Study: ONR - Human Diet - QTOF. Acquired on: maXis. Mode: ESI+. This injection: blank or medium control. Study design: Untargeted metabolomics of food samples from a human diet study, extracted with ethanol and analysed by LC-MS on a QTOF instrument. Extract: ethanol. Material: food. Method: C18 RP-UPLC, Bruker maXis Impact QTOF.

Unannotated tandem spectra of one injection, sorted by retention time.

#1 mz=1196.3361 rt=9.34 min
86.0974 45
146.9809 143
184.0738 88
599.4991 40
600.5090 20
621.4844 210
622.4896 73
623.4994 47
624.5062 28
745.4780 290
746.4780 104
747.4896 51
748.4828 25
780.5615 43
781.5673 24
782.5673 36
804.5520 999
805.5557 455
806.5603 340
807.5654 88
808.5711 51
810.5991 29

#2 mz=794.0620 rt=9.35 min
86.0958 22
146.9819 152
184.0734 999
185.0765 88
186.0782 44
502.3355 26
597.4878 37
599.5070 29
605.5499 68
606.5531 50
621.4851 91
622.4899 43
655.5676 36
721.4775 21
745.4774 74
746.4738 36
780.5503 64
781.5573 35
782.5702 54
783.5648 32

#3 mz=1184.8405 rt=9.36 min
86.0964 54
146.9819 178
184.0734 999
185.0770 77
597.4857 62
600.5120 39
621.4853 270
622.4843 77
721.4758 42
745.4766 234
746.4832 166
747.4923 96
778.5345 60
780.5540 218
781.5560 92
782.5654 285
783.5707 135
784.5835 92
804.5503 876
805.5529 509
806.5632 278
807.5734 88

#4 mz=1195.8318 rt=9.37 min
86.0950 24
146.9814 161
184.0731 88
599.5021 41
621.4827 188
622.4907 82
623.4979 54
745.4750 281
746.4763 139
747.4938 58
780.5481 36
782.5649 32
783.5638 20
796.5781 20
804.5513 999
805.5530 506
806.5635 300
807.5679 120
808.5741 33

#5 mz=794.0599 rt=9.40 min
86.0954 27
146.9816 165
184.0731 999
185.0770 108
186.0790 28
502.3297 30
597.4889 32
598.4879 22
599.5024 34
605.5487 52
606.5551 45
621.4869 90
622.4880 46
655.5628 37
745.4726 79
746.4786 41
747.4908 20
780.5496 39
782.5667 64
783.5699 28
784.5846 27
790.6228 27

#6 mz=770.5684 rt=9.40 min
125.0016 25
146.9815 30
184.0737 999
185.0779 38
195.0035 116
263.2343 25
629.5508 319
630.5554 174
631.5567 32
709.5281 23
767.5248 31
768.5490 40
768.5882 29

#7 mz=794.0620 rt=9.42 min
86.0970 29
146.9819 161
184.0733 999
185.0766 94
186.0767 29
597.4803 39
599.5027 34
605.5494 61
606.5540 68
621.4861 74
622.4912 55
721.4795 25
745.4760 81
746.4823 30
747.4971 21
780.5558 45
782.5673 46
783.5666 24
790.6294 22

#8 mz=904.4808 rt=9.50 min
104.1067 89
146.9809 52
184.0733 224
220.0346 38
286.9912 221
289.9845 81
303.9842 138
305.9809 999
306.9806 138
597.4864 59
601.5208 39
603.5244 43
604.5380 52
621.4832 69
635.4698 46
780.5641 67
786.5072 69
804.5555 105
805.5645 83
806.5588 45
902.4941 50
904.4796 519

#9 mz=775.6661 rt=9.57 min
86.0965 21
146.9814 146
184.0735 999
185.0768 46
573.4923 26
575.5040 36
595.4703 69
597.4859 89
719.4628 50
721.4777 69

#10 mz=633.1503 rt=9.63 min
223.0680 44
224.0610 19
265.1006 23
283.0466 19
283.2605 41
285.0054 55
286.0158 32
295.1554 24
355.0750 30
356.0722 49
357.0670 72
358.0716 19
361.0276 44
371.1023 24
373.1038 20
631.4218 25
631.4724 22
633.1503 999

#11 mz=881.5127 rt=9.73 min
146.9827 29
268.0008 47
283.0203 999
284.0209 107
286.9899 228
305.0070 39
305.9811 299
306.9848 79
307.9829 48
575.5032 55
577.5170 71
599.5046 112
600.5007 51
601.5170 45
621.4883 42
622.4890 40
742.4584 30
745.5005 26
810.6083 42
878.4787 50
879.4930 50
881.5096 375

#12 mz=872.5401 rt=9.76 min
146.9827 322
184.0742 149
283.0188 818
286.9915 81
502.3304 84
533.2469 104
589.5177 173
592.2668 267
593.2750 999
594.2758 257
595.2774 89
599.5042 129
621.4838 158
622.4988 119
623.5087 75
745.4729 162
746.4781 110
747.4829 92
804.5491 526
805.5552 358
806.5677 227
807.5690 133

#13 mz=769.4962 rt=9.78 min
95.0864 51
146.9805 53
164.0086 103
176.9919 42
184.0730 977
195.0029 999
263.2374 42
306.2801 54
575.5005 136
576.5093 68
597.4811 89
603.5352 65
625.5120 53
627.5328 92
629.5493 682
630.5519 258
631.5633 54
723.4979 38
766.5358 69
767.4878 45
767.5305 42
769.4925 226

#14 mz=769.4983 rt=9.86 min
120.9669 30
135.1169 39
146.9814 47
164.0070 81
176.9924 29
184.0733 999
195.0023 939
196.0080 37
337.2727 33
575.5018 147
576.5105 66
597.4847 124
598.4859 56
603.5330 42
604.5359 35
627.5362 65
629.5507 585
630.5573 194
631.5627 37
723.4869 29
766.5406 80
769.4929 300

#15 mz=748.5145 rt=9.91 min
95.0855 34
109.1010 40
123.1170 34
148.9979 92
184.0732 999
185.0784 66
239.2372 26
263.2377 29
313.2747 27
337.2731 45
574.4883 27
575.5030 424
576.5054 185
577.5137 47
599.5059 30
603.5356 44
604.5346 174
605.5435 42
621.4904 79
622.4888 25
746.5645 32
746.6013 34

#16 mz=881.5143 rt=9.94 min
184.0734 76
237.1125 41
265.0070 54
283.0186 952
283.9976 63
284.0196 57
286.9905 999
287.9935 157
288.9925 43
304.9997 80
305.9818 440
306.9794 87
575.5034 76
577.5212 102
578.5203 40
599.5084 76
601.5104 77
621.4948 45
622.4976 48
742.4451 48
879.4937 406
881.5155 842

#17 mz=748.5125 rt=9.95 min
95.0853 22
109.1001 26
148.9977 119
184.0729 999
185.0773 57
239.2361 42
245.2236 20
263.2362 38
313.2726 37
337.2736 45
573.4844 30
575.5041 525
576.5053 214
577.5123 70
599.5024 24
603.5355 54
604.5372 145
605.5432 52
621.4834 97
622.4936 30
746.5745 58

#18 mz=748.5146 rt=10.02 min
95.0849 50
109.1012 36
123.1159 28
148.9971 157
184.0734 999
185.0766 86
239.2359 55
245.2265 26
263.2366 26
313.2741 35
337.2754 55
575.5032 729
576.5069 240
577.5156 86
599.5002 51
603.5313 57
604.5366 166
605.5381 33
621.4851 106
622.4836 31
746.5706 30
746.6094 36

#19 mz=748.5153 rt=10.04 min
81.0700 40
95.0853 32
109.1010 52
123.1165 25
124.9996 31
148.9973 177
184.0730 999
185.0765 78
239.2376 64
263.2368 65
313.2740 46
337.2726 63
575.5028 762
576.5049 259
577.5130 49
599.5003 37
603.5303 44
604.5372 156
605.5407 53
621.4852 113
622.4931 39
746.5856 37

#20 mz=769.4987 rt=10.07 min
164.0086 22
184.0734 701
185.0771 37
195.0029 999
196.0056 33
575.5039 120
576.5064 42
597.4836 64
598.4923 34
629.5503 117
630.5518 42
769.4948 196

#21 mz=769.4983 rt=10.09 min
184.0733 777
185.0775 43
195.0029 999
196.0068 47
263.2364 21
575.5036 148
576.5044 52
597.4886 94
601.5164 25
629.5487 106
630.5484 48
769.4963 221

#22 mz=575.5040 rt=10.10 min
81.0689 65
83.0853 21
85.1006 27
95.0846 76
96.0892 37
97.1009 24
109.0998 41
123.1172 30
135.1162 20
149.1323 22
239.2359 31
263.2343 33
265.2588 29
573.4230 58
573.4967 999
575.5020 393

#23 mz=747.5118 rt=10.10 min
81.0709 23
95.0849 35
109.1008 34
123.1177 25
148.9971 118
149.1306 22
184.0733 999
185.0758 63
239.2375 29
263.2390 31
313.2744 45
337.2766 54
575.5032 656
576.5062 353
577.5125 83
599.5019 29
600.5009 22
603.5328 276
604.5400 148
605.5375 58
621.4852 92
622.4901 43

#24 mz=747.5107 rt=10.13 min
81.0707 27
95.0851 55
109.1014 37
123.1152 40
148.9972 155
161.1331 23
184.0733 999
185.0751 51
186.0775 31
239.2371 71
263.2376 61
313.2760 57
337.2723 71
575.5042 844
576.5060 396
577.5114 85
599.5087 40
603.5344 257
604.5375 159
605.5490 32
621.4867 120
622.4846 60

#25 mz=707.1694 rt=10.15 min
123.0393 21
184.0726 69
223.0618 48
225.0434 22
281.0516 33
287.0107 31
301.0585 32
343.0160 20
355.0688 29
356.0733 31
357.0720 82
358.0712 26
361.0322 21
431.0892 25
704.6123 21
705.5353 30
707.1674 999

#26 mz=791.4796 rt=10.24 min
146.9816 25
184.0730 999
185.0773 70
198.9741 78
603.5342 88
604.5395 34
605.5491 89
606.5501 35
788.6177 54
789.6217 31
791.4827 191

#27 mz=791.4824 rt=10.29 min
86.0974 20
124.9988 22
146.9816 41
184.0737 999
185.0771 71
198.9747 150
603.5373 110
604.5380 38
605.5507 111
606.5556 24
611.5037 31
735.4920 21
788.6149 62
789.6206 39
791.4828 313

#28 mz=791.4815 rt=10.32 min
124.9985 28
146.9810 32
184.0734 999
185.0759 65
198.9754 148
603.5335 82
604.5416 44
605.5485 89
606.5601 44
611.5020 22
735.4909 23
788.6185 54
789.6170 28
791.4832 302

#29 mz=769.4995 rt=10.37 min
176.9930 29
184.0735 684
185.0769 32
195.0029 999
196.0063 39
575.5042 139
576.5055 70
597.4865 69
598.4867 34
769.4967 227

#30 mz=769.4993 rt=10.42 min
184.0732 601
195.0029 999
196.0057 49
575.5028 133
576.5070 54
597.4855 75
598.4852 35
769.4985 199

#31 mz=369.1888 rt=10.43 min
121.0603 453
165.0525 575
183.0596 552
210.0816 581
237.1087 517
309.1692 453
367.1715 999
367.2051 796

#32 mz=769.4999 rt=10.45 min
176.9925 22
184.0731 611
185.0756 23
195.0027 999
196.0055 39
575.5029 124
576.5073 71
597.4849 67
598.4886 34
769.4989 213

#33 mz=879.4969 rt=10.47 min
181.0813 44
268.9777 42
283.0187 109
286.9908 999
287.9928 41
305.0063 103
305.9810 105
461.2061 43
595.2819 34
791.4701 59
879.4984 759

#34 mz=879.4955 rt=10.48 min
179.0669 46
198.9759 46
268.9783 54
283.0198 115
286.9912 884
287.9915 148
288.9939 57
304.9997 170
305.9814 156
461.2137 53
601.5119 41
791.4811 81
792.4857 65
877.5079 50
879.4934 999

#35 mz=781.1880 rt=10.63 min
184.0733 999
185.0758 56
299.0641 36
355.0679 24
357.0687 44
597.4894 31
781.1855 323

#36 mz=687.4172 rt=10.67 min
97.0665 29
163.0720 29
177.1301 24
181.0802 26
195.1004 23
237.1090 39
251.1225 36
267.1187 50
325.1633 30
367.1734 25
587.4976 27
589.4818 34
684.4393 39
685.4330 161
685.5430 62
687.4135 999

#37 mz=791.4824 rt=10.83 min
123.0411 21
124.9980 36
146.9809 34
184.0726 490
185.0789 24
195.0972 26
198.9744 450
199.9777 36
216.9862 70
283.1126 24
301.2164 23
325.2126 22
511.2427 33
535.2382 26
603.5338 45
605.5475 52
606.5558 24
611.4959 34
735.4957 26
788.6208 53
789.6182 23
791.4822 999

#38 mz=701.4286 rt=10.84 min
123.0390 70
165.0573 49
181.0807 58
209.0833 94
251.1227 54
253.1435 49
327.1403 53
338.2766 86
355.0665 70
421.2375 47
573.4835 106
600.5087 231
601.5129 158
603.5317 49
699.4000 61
699.4781 48
699.5606 86
701.4297 999

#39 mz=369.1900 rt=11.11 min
121.0642 439
123.0441 444
125.0209 490
183.0657 698
209.0790 740
237.1082 999
238.1100 351
253.1002 351
293.1382 425
367.1717 619
367.2075 532
369.1869 671

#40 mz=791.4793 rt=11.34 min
137.0600 27
146.9827 73
184.0730 228
185.0778 39
198.9749 581
216.9883 48
222.1101 27
443.2214 35
489.2619 29
513.2684 36
535.2413 45
623.4998 52
735.4955 31
780.5609 33
781.5869 34
788.5295 31
789.3533 28
789.4766 29
791.4821 999

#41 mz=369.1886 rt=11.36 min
123.0424 905
179.0667 575
181.0848 555
183.0623 571
221.1177 325
223.0902 374
235.0915 370
237.1084 999
251.0874 354
309.1706 584
367.1619 423
367.1920 547
369.1853 481

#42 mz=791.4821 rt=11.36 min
123.0396 25
146.9804 67
184.0735 77
197.0840 48
198.9740 531
216.9826 54
511.2469 27
513.2494 34
535.2407 29
598.4973 26
611.4973 34
612.5114 25
621.4896 26
722.4758 29
780.5495 28
788.5226 38
789.4807 28
789.6421 30
791.4832 999

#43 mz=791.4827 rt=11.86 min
146.9810 58
184.0725 76
197.0821 72
198.9747 735
199.9849 37
237.1159 43
267.1203 45
788.5100 42
791.4800 999

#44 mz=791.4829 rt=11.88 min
123.0422 38
146.9808 47
184.0732 138
195.0031 43
198.9748 592
216.9839 61
237.1071 35
239.1204 35
295.1485 37
301.2046 38
511.2474 47
513.2545 46
535.2360 34
601.5167 47
623.5030 32
780.5416 41
788.5377 34
789.5401 35
791.4835 999

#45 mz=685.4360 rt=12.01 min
685.4364 999

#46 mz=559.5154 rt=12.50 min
123.0415 36
181.0804 61
182.0868 29
193.0805 35
196.0669 30
197.0850 25
205.0825 25
211.0962 35
235.1313 30
237.1111 33
311.1447 28
557.2628 29
557.4237 43
557.4802 38
559.5168 999

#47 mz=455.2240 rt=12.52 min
179.0663 436
181.0844 731
197.0778 667
209.0763 999
211.0928 436
235.1264 540
237.1104 468
255.1210 818
265.1045 531
267.1168 431
271.1129 431
295.1521 427
307.1517 549
453.1710 372
453.2087 518
455.2262 500

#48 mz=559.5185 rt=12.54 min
123.0421 113
179.1004 37
181.0817 51
197.0755 32
209.0795 48
213.0535 31
237.1114 70
251.1280 30
254.1421 29
295.1559 46
311.1557 31
557.2962 42
557.4459 89
557.4933 45
559.5179 999

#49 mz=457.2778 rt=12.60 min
121.0636 55
123.0427 133
138.0636 57
181.0835 102
209.0790 154
223.0910 79
225.1129 61
237.1130 80
255.1161 106
267.1199 73
281.1405 61
295.1429 55
455.2685 57
455.3253 89
457.2766 999

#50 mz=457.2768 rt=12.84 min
123.0416 128
137.0531 59
165.0526 111
183.0569 63
195.0985 72
197.0782 50
209.0820 82
219.1004 54
237.1103 118
239.0907 58
255.1168 58
267.1192 50
455.2242 54
455.2560 50
455.2894 65
455.3358 99
457.2774 999

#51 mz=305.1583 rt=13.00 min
91.0542 35
167.9902 55
249.1023 46
303.1418 127
305.1578 999

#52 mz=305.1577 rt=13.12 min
91.0541 44
167.9944 89
212.2365 82
303.1441 122
305.1582 999

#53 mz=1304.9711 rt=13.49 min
602.0333 36
622.0438 44
644.0149 21
681.9562 27
683.9478 183
684.9536 43
685.9443 99
701.9608 999
702.9627 119
703.9584 484
704.9567 94
705.9619 23
711.9610 179
712.9618 43
713.9513 99
1304.9705 160

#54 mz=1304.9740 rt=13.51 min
683.9520 222
684.9548 35
685.9519 83
701.8678 32
701.9611 999
702.9669 122
703.8772 31
703.9614 639
704.9655 90
705.9653 36
711.9589 179
712.9514 75
713.9644 99
1304.9685 221

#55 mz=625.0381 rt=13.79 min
393.9711 22
455.9878 21
475.9946 22
477.9893 41
540.0061 106
558.0180 34
622.0287 999
623.0322 179

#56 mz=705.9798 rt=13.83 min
582.0236 62
602.0327 140
622.0232 106
644.0087 999
645.0115 113
705.9804 264

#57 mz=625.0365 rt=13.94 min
393.9712 25
455.9883 24
475.9925 23
477.9898 45
540.0064 116
558.0167 41
622.0289 999
623.0317 175

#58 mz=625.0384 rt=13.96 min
393.9709 23
455.9873 23
475.9944 24
477.9894 43
540.0065 112
558.0175 36
622.0287 999
623.0321 171
